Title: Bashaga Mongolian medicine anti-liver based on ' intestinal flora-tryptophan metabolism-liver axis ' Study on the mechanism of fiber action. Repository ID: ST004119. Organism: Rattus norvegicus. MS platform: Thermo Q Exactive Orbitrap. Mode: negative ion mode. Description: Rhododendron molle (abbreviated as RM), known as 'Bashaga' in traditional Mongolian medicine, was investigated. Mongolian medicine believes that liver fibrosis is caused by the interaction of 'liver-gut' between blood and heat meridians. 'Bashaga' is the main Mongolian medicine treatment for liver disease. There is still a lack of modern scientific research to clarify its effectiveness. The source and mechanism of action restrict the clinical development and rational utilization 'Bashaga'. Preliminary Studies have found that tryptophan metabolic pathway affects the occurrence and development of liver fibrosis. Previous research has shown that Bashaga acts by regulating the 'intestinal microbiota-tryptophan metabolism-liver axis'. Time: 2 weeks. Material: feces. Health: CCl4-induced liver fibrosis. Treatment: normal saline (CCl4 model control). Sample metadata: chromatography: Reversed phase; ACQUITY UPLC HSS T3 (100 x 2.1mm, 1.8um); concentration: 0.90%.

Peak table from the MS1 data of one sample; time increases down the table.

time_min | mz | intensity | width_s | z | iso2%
2.29 | 268.8124 | 3.0e4 | 9 | - | -
2.29 | 336.8589 | 2.9e4 | 9 | - | -
2.29 | 211.9461 | 2.9e4 | 9 | - | -
2.29 | 316.7785 | 2.9e4 | 40 | - | -
2.29 | 338.8592 | 2.7e4 | 11 | - | -
2.29 | 158.8922 | 2.5e4 | 42 | - | -
2.29 | 152.8940 | 2.4e4 | 11 | - | -
2.29 | 295.8432 | 2.2e4 | 9 | - | -
2.29 | 159.8860 | 2.2e4 | 13 | - | -
2.32 | 148.9178 | 5.5e4 | 15 | - | -
2.32 | 233.9304 | 4.9e4 | 13 | - | -
2.32 | 116.9316 | 4.4e4 | 46 | - | -
2.36 | 145.9298 | 1.1e5 | 27 | - | -
2.36 | 217.0172 | 1.0e5 | 16 | - | -
2.36 | 681.2088 | 1.0e5 | 12 | - | -
2.36 | 635.2037 | 8.1e4 | 8 | - | -
2.36 | 797.2568 | 7.2e4 | 27 | - | -
2.39 | 390.0137 | 3.1e5 | 10 | - | -
2.39 | 144.9224 | 2.7e5 | 57 | - | -
2.39 | 320.0446 | 2.4e5 | 14 | - | -
2.39 | 301.1043 | 2.4e5 | 14 | - | -
2.39 | 591.1778 | 2.1e5 | 10 | - | -
2.39 | 177.0761 | 2.0e5 | 8 | - | -
2.39 | 399.1149 | 2.0e5 | 10 | - | -
2.39 | 545.1727 | 2.0e5 | 8 | - | -
2.39 | 100.9323 | 1.9e5 | 25 | - | -
2.39 | 347.1097 | 1.8e5 | 8 | - | -
2.39 | 335.0918 | 1.6e5 | 12 | - | -
2.39 | 116.9199 | 1.5e5 | 27 | - | -
2.39 | 723.2197 | 1.5e5 | 10 | - | -
2.39 | 236.0232 | 1.4e5 | 10 | - | -
2.39 | 187.0717 | 1.4e5 | 8 | - | -
2.39 | 665.2143 | 1.4e5 | 12 | - | -
2.39 | 201.0512 | 1.3e5 | 8 | - | -
2.39 | 608.1680 | 1.1e5 | 8 | - | -
2.39 | 280.1039 | 1.1e5 | 8 | - | -
2.39 | 563.1837 | 1.1e5 | 14 | - | -
2.39 | 159.0290 | 1.0e5 | 12 | - | -
2.39 | 413.1308 | 1.0e5 | 8 | - | -
2.39 | 347.1461 | 9.7e4 | 23 | - | -
2.39 | 150.0550 | 9.4e4 | 8 | - | -
2.39 | 190.0714 | 9.3e4 | 12 | - | -
2.39 | 735.2192 | 9.3e4 | 8 | - | -
2.39 | 350.1096 | 9.2e4 | 12 | - | -
2.39 | 341.1091 | 9.1e4 | 14 | - | -
2.39 | 294.0846 | 8.7e4 | 8 | - | -
2.39 | 266.0342 | 8.3e4 | 10 | - | -
2.39 | 519.1565 | 8.2e4 | 10 | - | -
2.39 | 276.0727 | 7.8e4 | 10 | - | -
2.39 | 258.1098 | 7.7e4 | 8 | - | -
2.39 | 242.1146 | 6.0e4 | 14 | - | -
2.39 | 364.1364 | 5.8e4 | 8 | - | -
2.39 | 264.0739 | 4.9e4 | 10 | - | -
2.39 | 113.9250 | 4.8e4 | 61 | - | -
2.39 | 220.0823 | 4.6e4 | 12 | - | -
2.42 | 307.0971 | 3.2e5 | 8 | - | -
2.42 | 320.0989 | 3.1e5 | 10 | - | -
2.42 | 369.0510 | 3.0e5 | 8 | - | -
2.42 | 279.0180 | 2.9e5 | 10 | - | -
2.42 | 154.0500 | 2.9e5 | 8 | - | -
2.42 | 781.2256 | 2.8e5 | 8 | - | -
2.42 | 357.0500 | 2.6e5 | 8 | - | -
2.42 | 222.0438 | 2.6e5 | 8 | - | -
2.42 | 171.9097 | 2.5e5 | 14 | - | -
2.42 | 360.0716 | 2.5e5 | 10 | - | -
2.42 | 234.0075 | 2.4e5 | 10 | - | -
2.42 | 289.1406 | 2.4e5 | 10 | - | -
2.42 | 237.0072 | 2.4e5 | 8 | - | -
2.42 | 222.9915 | 2.3e5 | 8 | - | -
2.42 | 152.0343 | 2.2e5 | 10 | - | -
2.42 | 266.0783 | 2.1e5 | 8 | - | -
2.42 | 313.1410 | 2.1e5 | 10 | - | -
2.42 | 281.0338 | 1.9e5 | 10 | - | -
2.42 | 260.0776 | 1.9e5 | 12 | - | -
2.42 | 170.0451 | 1.9e5 | 10 | - | -
2.42 | 232.0824 | 1.9e5 | 21 | - | -
2.42 | 234.0980 | 1.7e5 | 12 | - | -
2.42 | 227.0228 | 1.6e5 | 8 | - | -
2.42 | 216.0509 | 1.5e5 | 10 | - | -
2.42 | 228.0987 | 1.5e5 | 14 | - | -
2.42 | 238.0718 | 1.5e5 | 8 | - | -
2.42 | 189.0397 | 1.4e5 | 8 | - | -
2.42 | 231.0984 | 1.4e5 | 8 | - | -
2.42 | 473.1512 | 1.4e5 | 12 | - | -
2.42 | 132.9224 | 1.4e5 | 14 | - | -
2.42 | 249.0075 | 1.3e5 | 8 | - | -
2.42 | 603.1779 | 1.3e5 | 14 | - | -
2.42 | 423.0609 | 1.3e5 | 8 | - | -
2.42 | 333.1308 | 1.3e5 | 8 | - | -
2.42 | 300.1202 | 1.3e5 | 12 | - | -
2.42 | 253.0388 | 1.2e5 | 14 | - | -
2.42 | 302.1358 | 1.2e5 | 16 | - | -
2.42 | 179.0012 | 1.2e5 | 12 | - | -
2.42 | 270.1097 | 1.1e5 | 10 | - | -
2.42 | 333.0287 | 1.1e5 | 8 | - | -
2.42 | 207.0327 | 1.1e5 | 10 | - | -
2.42 | 261.0073 | 1.1e5 | 10 | - | -
2.42 | 191.0554 | 1.0e5 | 10 | - | -
2.42 | 225.0436 | 1.0e5 | 10 | - | -
2.42 | 294.0291 | 1.0e5 | 10 | - | -
2.42 | 365.0658 | 1.0e5 | 12 | - | -
2.42 | 245.0779 | 9.3e4 | 8 | - | -
2.42 | 284.1253 | 9.1e4 | 12 | - | -
2.42 | 429.1254 | 8.6e4 | 8 | - | -
2.42 | 221.0663 | 8.6e4 | 8 | - | -
2.42 | 240.0877 | 8.4e4 | 13 | - | -
2.42 | 517.1774 | 7.9e4 | 8 | - | -
2.42 | 339.0936 | 7.2e4 | 8 | - | -
2.42 | 191.0190 | 7.1e4 | 8 | - | -
2.42 | 301.1407 | 7.0e4 | 36 | - | -
2.42 | 129.0182 | 6.8e4 | 29 | - | -
2.42 | 373.0891 | 6.7e4 | 10 | - | -
2.42 | 267.0183 | 6.4e4 | 8 | - | -
2.42 | 164.0344 | 6.3e4 | 19 | - | -
2.42 | 332.1464 | 6.1e4 | 14 | - | -
2.42 | 314.1361 | 6.1e4 | 14 | - | -
2.42 | 281.1145 | 5.9e4 | 16 | - | -
2.42 | 234.9916 | 5.7e4 | 15 | - | -
2.42 | 244.0462 | 5.7e4 | 12 | - | -
2.42 | 373.1732 | 5.3e4 | 25 | - | -
2.42 | 485.1513 | 5.2e4 | 12 | - | -
2.42 | 383.1203 | 5.2e4 | 14 | - | -
2.42 | 318.0835 | 5.0e4 | 12 | - | -
2.42 | 286.1046 | 4.9e4 | 10 | - | -
2.42 | 325.1148 | 4.7e4 | 12 | - | -
2.42 | 377.1026 | 4.6e4 | 16 | - | -
2.42 | 125.0232 | 4.6e4 | 10 | - | -
2.46 | 227.0671 | 3.7e5 | 12 | - | -
2.46 | 204.9807 | 3.5e5 | 6 | - | -
2.46 | 321.0289 | 3.5e5 | 8 | - | -
2.46 | 287.9817 | 2.7e5 | 8 | - | -
2.46 | 204.0872 | 2.6e5 | 10 | - | -
2.46 | 839.2311 | 2.4e5 | 6 | - | -
2.46 | 251.0231 | 2.3e5 | 14 | - | -
2.46 | 307.0495 | 2.3e5 | 10 | - | -
2.46 | 277.0388 | 1.9e5 | 15 | - | -
2.46 | 256.0939 | 1.8e5 | 10 | - | -
2.46 | 340.1515 | 1.6e5 | 10 | - | -
2.46 | 266.0896 | 1.6e5 | 12 | - | -
2.46 | 248.0233 | 1.6e5 | 14 | - | -
2.46 | 272.0779 | 1.5e5 | 14 | - | -
2.46 | 529.1411 | 1.5e5 | 10 | - | -
2.46 | 120.0443 | 1.5e5 | 13 | - | -
2.46 | 305.0813 | 1.4e5 | 12 | - | -
2.46 | 203.0556 | 1.4e5 | 16 | - | -
2.46 | 218.0666 | 1.4e5 | 12 | - | -
2.46 | 223.0279 | 1.4e5 | 10 | - | -
2.46 | 278.0343 | 1.3e5 | 23 | - | -
2.46 | 273.0732 | 1.3e5 | 15 | - | -
2.46 | 175.0240 | 1.3e5 | 12 | - | -
2.46 | 127.0389 | 1.3e5 | 13 | - | -
2.46 | 235.0280 | 1.2e5 | 11 | - | -
2.46 | 282.0846 | 1.2e5 | 10 | - | -
2.46 | 195.0326 | 1.2e5 | 10 | - | -
2.46 | 316.1515 | 1.1e5 | 17 | - | -
2.46 | 193.0170 | 1.1e5 | 23 | - | -
2.46 | 210.0880 | 1.1e5 | 10 | - | -
2.46 | 515.1256 | 1.1e5 | 13 | - | -
2.46 | 217.1190 | 1.0e5 | 14 | - | -
2.46 | 259.0394 | 1.0e5 | 10 | - | -
2.46 | 283.0497 | 1.0e5 | 13 | - | -
2.46 | 263.0233 | 9.1e4 | 21 | - | -
2.46 | 345.0394 | 9.1e4 | 8 | - | -
2.46 | 287.1252 | 9.0e4 | 14 | - | -
2.46 | 246.0619 | 9.0e4 | 12 | - | -
2.46 | 283.1301 | 9.0e4 | 29 | - | -
2.46 | 243.1349 | 8.8e4 | 14 | - | -
2.46 | 290.0345 | 8.5e4 | 8 | - | -
2.46 | 321.0756 | 8.1e4 | 12 | - | -
2.46 | 265.0390 | 8.1e4 | 26 | - | -
2.46 | 258.0621 | 7.9e4 | 25 | - | -
2.46 | 215.0557 | 7.5e4 | 28 | - | -
2.46 | 345.0951 | 6.8e4 | 11 | - | -
2.46 | 130.0499 | 6.5e4 | 12 | - | -
2.46 | 308.0448 | 6.4e4 | 14 | - | -
2.46 | 319.0968 | 6.3e4 | 13 | - | -
2.46 | 219.0507 | 5.5e4 | 8 | - | -
2.46 | 259.0937 | 5.3e4 | 19 | - | -
2.46 | 289.1044 | 5.3e4 | 10 | - | -
2.46 | 298.1047 | 4.9e4 | 15 | - | -
2.46 | 185.0449 | 4.8e4 | 32 | - | -
2.49 | 261.0440 | 3.4e5 | 8 | - | -
2.49 | 267.0737 | 2.9e5 | 8 | - | -
2.49 | 230.0668 | 2.9e5 | 14 | - | -
2.49 | 145.0497 | 2.8e5 | 11 | - | -
2.49 | 243.0985 | 2.0e5 | 12 | - | -
2.49 | 364.1257 | 1.8e5 | 8 | - | -
2.49 | 247.0282 | 1.8e5 | 14 | - | -
2.49 | 199.9414 | 1.7e5 | 8 | - | -
2.49 | 161.0447 | 1.4e5 | 16 | - | -
2.49 | 174.0764 | 1.3e5 | 13 | - | -
2.49 | 209.0120 | 1.2e5 | 14 | - | -
2.49 | 250.0391 | 1.2e5 | 19 | - | -
2.49 | 221.0122 | 1.2e5 | 17 | - | -
2.49 | 276.0182 | 1.1e5 | 19 | - | -
2.49 | 247.0822 | 9.8e4 | 19 | - | -
2.49 | 267.0546 | 9.3e4 | 17 | - | -
2.49 | 415.1720 | 8.7e4 | 16 | - | -
2.49 | 306.1198 | 8.4e4 | 8 | - | -
2.49 | 239.0595 | 8.3e4 | 17 | - | -
2.49 | 234.0440 | 7.1e4 | 21 | - | -
2.49 | 173.0923 | 6.9e4 | 14 | - | -
2.49 | 257.0780 | 6.9e4 | 19 | - | -
2.49 | 154.0613 | 6.9e4 | 44 | - | -
2.49 | 315.1202 | 6.6e4 | 25 | - | -
2.49 | 304.1041 | 6.4e4 | 13 | - | -
2.49 | 209.0485 | 6.2e4 | 8 | - | -
2.49 | 298.1410 | 6.0e4 | 10 | - | -
2.49 | 233.0666 | 6.0e4 | 8 | - | -
2.49 | 115.0388 | 5.2e4 | 14 | - | -
2.49 | 294.0655 | 5.0e4 | 19 | - | -
2.49 | 293.1248 | 4.7e4 | 11 | - | -
2.49 | 314.0996 | 4.3e4 | 16 | - | -
2.53 | 291.0546 | 3.7e5 | 8 | - | -
2.53 | 379.1071 | 3.3e5 | 13 | - | -
2.53 | 108.0442 | 2.3e5 | 11 | - | -
2.53 | 230.1144 | 2.1e5 | 11 | - | -
2.53 | 205.0713 | 1.9e5 | 13 | - | -
2.53 | 264.9685 | 1.9e5 | 13 | - | -
2.53 | 281.9713 | 1.8e5 | 13 | - | -
2.53 | 492.1841 | 1.5e5 | 11 | - | -
2.53 | 280.9623 | 1.5e5 | 11 | - | -
2.53 | 285.1094 | 1.0e5 | 19 | - | -
2.53 | 262.0933 | 9.2e4 | 18 | - | -
2.53 | 255.1352 | 7.2e4 | 13 | - | -
2.53 | 293.0341 | 5.9e4 | 17 | - | -
2.53 | 326.1359 | 5.5e4 | 29 | - | -
2.53 | 313.1046 | 4.5e4 | 21 | - | -
2.56 | 214.0176 | 3.6e5 | 8 | - | -
2.56 | 303.1199 | 3.4e5 | 11 | - | -
2.56 | 186.0765 | 3.0e5 | 13 | - | -
2.56 | 273.1095 | 2.9e5 | 13 | - | -
2.56 | 262.0392 | 2.8e5 | 11 | - | -
2.56 | 138.0187 | 2.1e5 | 11 | - | -
2.56 | 173.0448 | 1.9e5 | 19 | - | -
2.56 | 255.0987 | 1.9e5 | 15 | - | -
2.56 | 215.1033 | 1.8e5 | 13 | - | -
2.56 | 220.0282 | 1.7e5 | 15 | - | -
2.56 | 417.0974 | 1.5e5 | 13 | - | -
2.56 | 264.0550 | 1.3e5 | 9 | - | -
2.56 | 214.0717 | 1.2e5 | 23 | - | -
2.56 | 286.0029 | 1.0e5 | 11 | - | -
2.56 | 339.0760 | 1.0e5 | 13 | - | -
2.56 | 269.0597 | 9.5e4 | 9 | - | -
2.56 | 211.0721 | 9.3e4 | 21 | - | -
2.56 | 191.0918 | 9.1e4 | 11 | - | -
2.56 | 249.0979 | 8.8e4 | 13 | - | -
2.56 | 229.0352 | 7.4e4 | 15 | - | -
2.56 | 201.0400 | 7.1e4 | 21 | - | -
2.56 | 270.0623 | 6.9e4 | 15 | - | -
2.56 | 363.1415 | 6.7e4 | 11 | - | -
2.56 | 136.0393 | 6.5e4 | 21 | - | -
2.56 | 276.1090 | 5.9e4 | 15 | - | -
2.56 | 314.0884 | 5.2e4 | 17 | - | -
2.56 | 347.0918 | 5.0e4 | 19 | - | -
2.56 | 274.0396 | 4.7e4 | 21 | - | -
2.56 | 327.1202 | 4.5e4 | 13 | - | -
2.56 | 237.0617 | 4.5e4 | 26 | - | -
2.56 | 323.1713 | 4.5e4 | 9 | - | -
2.56 | 334.0607 | 4.3e4 | 15 | - | -
2.56 | 197.0926 | 4.2e4 | 8 | - | -
2.60 | 233.0124 | 2.3e5 | 11 | - | -
2.60 | 188.0922 | 2.0e5 | 15 | - | -
2.60 | 216.0874 | 1.9e5 | 24 | - | -
2.60 | 287.0887 | 1.7e5 | 11 | - | -
2.60 | 295.1301 | 1.3e5 | 13 | - | -
2.60 | 235.1185 | 1.2e5 | 13 | - | -
2.60 | 239.0362 | 1.2e5 | 11 | - | -
2.60 | 298.0604 | 9.2e4 | 11 | - | -
2.60 | 317.1355 | 7.5e4 | 17 | - | -
2.60 | 303.0183 | 7.3e4 | 17 | - | -
2.60 | 330.1673 | 7.2e4 | 19 | - | -
2.60 | 387.1415 | 7.1e4 | 9 | - | -
2.60 | 316.0133 | 7.0e4 | 11 | - | -
2.60 | 239.0671 | 6.8e4 | 9 | - | -
2.60 | 328.0525 | 6.8e4 | 11 | - | -
2.60 | 288.0728 | 5.9e4 | 13 | - | -
2.60 | 155.0341 | 5.6e4 | 29 | - | -
2.60 | 317.1067 | 5.6e4 | 9 | - | -
2.60 | 309.0655 | 5.2e4 | 15 | - | -
2.60 | 213.1240 | 4.4e4 | 11 | - | -
2.60 | 274.1406 | 4.2e4 | 13 | - | -
2.63 | 173.0811 | 3.6e5 | 19 | - | -
2.63 | 357.0799 | 3.2e5 | 9 | - | -
2.63 | 246.0983 | 2.8e5 | 9 | - | -
2.63 | 295.0859 | 2.1e5 | 11 | - | -
2.63 | 171.0655 | 1.6e5 | 15 | - | -
2.63 | 242.0670 | 1.3e5 | 19 | - | -
2.63 | 293.1146 | 1.2e5 | 9 | - | -
2.63 | 261.0620 | 1.2e5 | 15 | - | -
2.63 | 243.0509 | 1.1e5 | 17 | - | -
2.63 | 228.0511 | 1.0e5 | 21 | - | -
2.63 | 279.0548 | 1.0e5 | 32 | - | -
2.63 | 218.0125 | 1.0e5 | 15 | - | -
2.63 | 358.1988 | 9.2e4 | 13 | - | -
2.63 | 229.1192 | 9.2e4 | 9 | - | -
2.63 | 223.0645 | 8.7e4 | 9 | - | -
2.63 | 219.0871 | 8.6e4 | 19 | - | -
2.63 | 179.0376 | 8.3e4 | 15 | - | -
2.63 | 229.9886 | 6.6e4 | 11 | - | -
2.63 | 344.1832 | 6.4e4 | 11 | - | -
2.63 | 429.0971 | 6.1e4 | 11 | - | -
2.63 | 257.0669 | 5.8e4 | 15 | - | -
2.63 | 337.0601 | 4.9e4 | 11 | - | -
2.63 | 309.1099 | 4.7e4 | 13 | - | -
2.63 | 148.9179 | 4.1e4 | 22 | - | -
2.63 | 329.1359 | 4.1e4 | 17 | - | -
2.67 | 264.0914 | 2.9e5 | 9 | - | -
2.67 | 258.0985 | 2.1e5 | 11 | - | -
2.67 | 289.0502 | 1.6e5 | 11 | - | -
2.67 | 271.1302 | 1.6e5 | 15 | - | -
2.67 | 220.0648 | 1.6e5 | 6 | - | -
2.67 | 271.0939 | 1.6e5 | 9 | - | -
2.67 | 251.0597 | 1.3e5 | 19 | - | -
2.67 | 244.1303 | 1.3e5 | 9 | - | -
2.67 | 284.0599 | 1.1e5 | 13 | - | -
2.67 | 178.0503 | 1.0e5 | 13 | - | -
2.67 | 229.0828 | 9.7e4 | 11 | - | -
2.67 | 230.1032 | 9.7e4 | 13 | - | -
2.67 | 226.0719 | 9.5e4 | 17 | - | -
2.67 | 166.0501 | 9.3e4 | 19 | - | -
2.67 | 175.0605 | 8.5e4 | 17 | - | -
2.67 | 225.0878 | 8.4e4 | 21 | - | -
2.67 | 249.0440 | 8.1e4 | 19 | - | -
2.67 | 353.1363 | 6.9e4 | 11 | - | -
2.67 | 240.0989 | 6.4e4 | 17 | - | -
2.67 | 205.1077 | 5.8e4 | 9 | - | -
2.67 | 143.0340 | 5.6e4 | 32 | - | -
2.67 | 289.9980 | 5.5e4 | 13 | - | -
2.67 | 270.0987 | 5.3e4 | 26 | - | -
2.67 | 276.0549 | 4.9e4 | 17 | - | -
2.67 | 182.0817 | 4.3e4 | 15 | - | -
2.67 | 325.1410 | 3.9e4 | 13 | - | -
2.70 | 325.9613 | 3.5e5 | 13 | - | -
2.70 | 318.0290 | 3.4e5 | 9 | - | -
2.70 | 275.1140 | 3.4e5 | 13 | 1 | -
2.70 | 162.0189 | 2.7e5 | 13 | - | -
2.70 | 139.0391 | 2.4e5 | 11 | - | -
2.70 | 269.1146 | 1.8e5 | 9 | - | -
2.70 | 187.1082 | 1.7e5 | 11 | - | -
2.70 | 231.1349 | 1.5e5 | 11 | - | -
2.70 | 258.1461 | 1.5e5 | 11 | - | -
2.70 | 299.0806 | 1.5e5 | 11 | - | -
2.70 | 270.1099 | 1.3e5 | 9 | - | -
2.70 | 277.1294 | 1.3e5 | 17 | - | -
2.70 | 299.1251 | 1.3e5 | 13 | - | -
2.70 | 201.1239 | 1.3e5 | 11 | - | -
2.70 | 312.1204 | 1.2e5 | 11 | - | -
2.70 | 212.0560 | 1.1e5 | 26 | - | -
2.70 | 301.0501 | 1.1e5 | 11 | - | -
2.70 | 307.1766 | 1.0e5 | 11 | - | -
2.70 | 321.1557 | 9.2e4 | 19 | - | -
2.70 | 213.0877 | 8.3e4 | 21 | - | -
2.70 | 231.0388 | 7.9e4 | 9 | - | -
2.70 | 309.1461 | 7.0e4 | 11 | - | -
2.70 | 231.0207 | 6.4e4 | 9 | - | -
2.70 | 297.1095 | 6.3e4 | 21 | - | -
2.70 | 263.1503 | 6.0e4 | 11 | - | -
2.70 | 286.0935 | 5.0e4 | 19 | - | -
2.70 | 241.1193 | 4.9e4 | 38 | - | -
2.70 | 113.9251 | 4.3e4 | 24 | - | -
2.70 | 236.0927 | 4.2e4 | 9 | - | -
2.70 | 368.1566 | 3.7e4 | 9 | - | -
2.74 | 305.1609 | 3.1e5 | 17 | - | -
2.74 | 273.1348 | 2.8e5 | 11 | - | -
2.74 | 227.1399 | 2.2e5 | 11 | - | -
2.74 | 431.0946 | 1.8e5 | 9 | - | -
2.74 | 187.0970 | 1.7e5 | 13 | - | -
2.74 | 273.1459 | 1.2e5 | 15 | - | -
2.74 | 230.0127 | 1.0e5 | 15 | - | -
2.74 | 231.0331 | 9.8e4 | 21 | - | -
2.74 | 784.1506 | 8.8e4 | 9 | - | -
2.74 | 191.0378 | 8.5e4 | 11 | - | -
2.74 | 237.0439 | 7.7e4 | 24 | - | -
2.74 | 312.1934 | 7.5e4 | 9 | - | -
2.74 | 333.0763 | 7.0e4 | 29 | - | -
2.74 | 331.1514 | 6.0e4 | 27 | - | -
2.74 | 365.0911 | 5.4e4 | 32 | - | -
2.74 | 315.0659 | 5.3e4 | 9 | - | -
2.74 | 331.0132 | 4.9e4 | 13 | - | -
2.74 | 208.0611 | 4.7e4 | 28 | - | -
2.74 | 158.0814 | 4.7e4 | 24 | - | -
2.74 | 213.0402 | 4.5e4 | 17 | - | -
2.74 | 273.0553 | 4.5e4 | 11 | - | -
2.74 | 367.1067 | 3.5e4 | 15 | - | -
2.74 | 471.0969 | 3.3e4 | 11 | - | -
2.78 | 305.9713 | 3.4e5 | 6 | - | -
2.78 | 219.1235 | 3.2e5 | 13 | - | -
2.78 | 124.0393 | 2.6e5 | 11 | - | -
2.78 | 215.0381 | 2.2e5 | 9 | - | -
2.78 | 176.0346 | 2.0e5 | 19 | - | -
2.78 | 249.0076 | 1.6e5 | 11 | - | -
2.78 | 214.1082 | 1.5e5 | 9 | - | -
2.78 | 240.0513 | 1.4e5 | 11 | - | -
2.78 | 269.0782 | 1.3e5 | 11 | - | -
2.78 | 321.0653 | 1.3e5 | 17 | - | -
2.78 | 305.0702 | 1.3e5 | 32 | - | -
2.78 | 154.0501 | 1.3e5 | 9 | - | -
2.78 | 273.0984 | 1.2e5 | 15 | - | -
2.78 | 202.1080 | 1.2e5 | 19 | - | -
